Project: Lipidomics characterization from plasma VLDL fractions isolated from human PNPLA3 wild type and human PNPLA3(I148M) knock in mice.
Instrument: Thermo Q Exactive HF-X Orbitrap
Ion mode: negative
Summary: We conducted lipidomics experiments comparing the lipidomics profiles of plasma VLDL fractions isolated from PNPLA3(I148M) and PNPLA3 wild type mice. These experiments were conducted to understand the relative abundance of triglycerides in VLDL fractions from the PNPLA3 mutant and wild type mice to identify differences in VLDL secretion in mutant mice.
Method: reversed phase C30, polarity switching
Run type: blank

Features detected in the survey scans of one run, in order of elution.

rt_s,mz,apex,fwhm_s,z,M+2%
872,358.086,8.6e4,8,-,-
872,690.956,8.2e4,46,-,-
872,610.843,7.9e4,6,-,-
872,757.649,6.3e4,9,-,-
873,500.907,9.3e4,11,-,-
873,484.446,8.6e4,21,-,-
873,500.440,7.6e4,50,-,-
873,492.857,7.2e4,9,-,-
873,300.082,6.3e4,8,-,-
873,248.938,1.9e5,4,-,-
873,1025.853,1.4e5,8,1,-
873,357.065,1.3e5,29,-,-
873,762.604,9.6e4,18,-,-
874,758.943,8.4e4,11,-,-
874,562.876,7.1e4,4,-,-
875,238.008,1.2e5,105,-,-
875,372.127,8.4e4,22,-,-
876,1766.950,9.0e4,17,-,-
876,248.826,7.9e4,5,-,-
876,1965.932,7.1e4,8,-,-
877,224.896,1.2e5,6,-,-
877,439.889,9.9e4,7,-,-
877,582.882,7.1e4,14,-,-
877,357.153,7.0e4,17,-,-
877,415.925,6.1e4,12,-,-
878,371.902,1.0e5,67,-,-
878,652.829,9.1e4,65,-,-
878,236.106,7.1e4,16,-,-
879,232.932,1.6e5,38,-,-
879,288.140,1.4e5,10,-,-
879,245.989,1.3e5,6,-,-
879,248.831,1.2e5,16,-,-
879,317.966,1.1e5,12,-,-
879,743.596,9.7e4,10,-,-
879,482.467,7.4e4,5,-,-
880,249.963,1.4e5,16,-,-
881,357.117,1.0e5,26,-,-
881,329.159,9.1e4,16,-,-
882,920.953,7.8e4,19,-,-
882,287.070,7.2e4,6,-,-
882,772.958,6.0e4,9,-,-
882,353.955,1.0e5,39,-,-
883,249.220,1.2e5,31,-,-
883,237.076,1.1e5,33,-,-
883,253.145,8.8e4,39,-,-
883,550.945,8.8e4,52,-,-
884,640.811,7.1e4,22,-,-
885,249.010,1.5e5,17,-,-
886,248.828,1.3e5,16,-,-
887,325.185,1.3e5,119,-,-
887,250.160,1.2e5,12,-,-
887,247.795,1.0e5,23,-,-
887,209.927,1.0e5,68,-,-
887,616.871,8.0e4,20,-,-
887,369.103,7.0e4,8,-,-
887,534.932,6.2e4,5,-,-
888,288.937,8.9e4,27,-,-
888,287.099,8.6e4,24,-,-
888,230.042,8.2e4,40,-,-
889,1666.956,1.2e5,11,-,-
889,235.933,9.3e4,19,-,-
890,362.942,7.7e4,6,-,-
890,758.943,6.8e4,6,-,-
890,239.067,6.7e4,9,-,-
890,471.944,1.0e5,50,-,-
891,202.918,9.2e4,73,-,-
891,640.810,7.9e4,10,-,-
891,439.889,7.0e4,8,-,-
891,301.525,7.0e4,10,-,-
892,224.898,1.6e5,18,-,-
892,770.962,1.0e5,33,-,-
893,249.964,1.4e5,16,-,-
893,920.953,8.8e4,10,-,-
893,500.907,7.8e4,9,-,-
893,282.943,7.0e4,17,-,-
894,235.919,1.0e5,7,-,-
895,742.541,1.7e5,17,1,-
895,659.467,1.3e5,111,-,-
896,248.937,2.0e5,10,-,-
896,317.097,8.0e4,26,-,-
896,736.587,7.9e4,31,-,-
896,727.648,6.4e4,9,-,-
897,411.385,8.1e4,20,-,-
897,249.213,1.8e5,19,-,-
897,414.125,7.3e4,13,-,-
898,262.990,9.0e4,51,-,-
898,537.526,8.0e4,18,-,-
899,232.932,9.1e4,12,-,-
899,582.882,7.8e4,8,-,-
899,638.813,7.2e4,11,-,-
900,1566.966,8.6e4,18,-,-
900,246.978,8.0e4,5,-,-
901,248.830,1.3e5,49,-,-
901,514.922,8.1e4,16,-,-
901,770.961,7.1e4,5,-,-
901,230.098,6.0e4,6,-,-
902,552.943,7.3e4,37,-,-
902,229.108,6.0e4,5,-,-
903,247.984,1.5e5,14,-,-
903,658.820,8.4e4,26,-,-
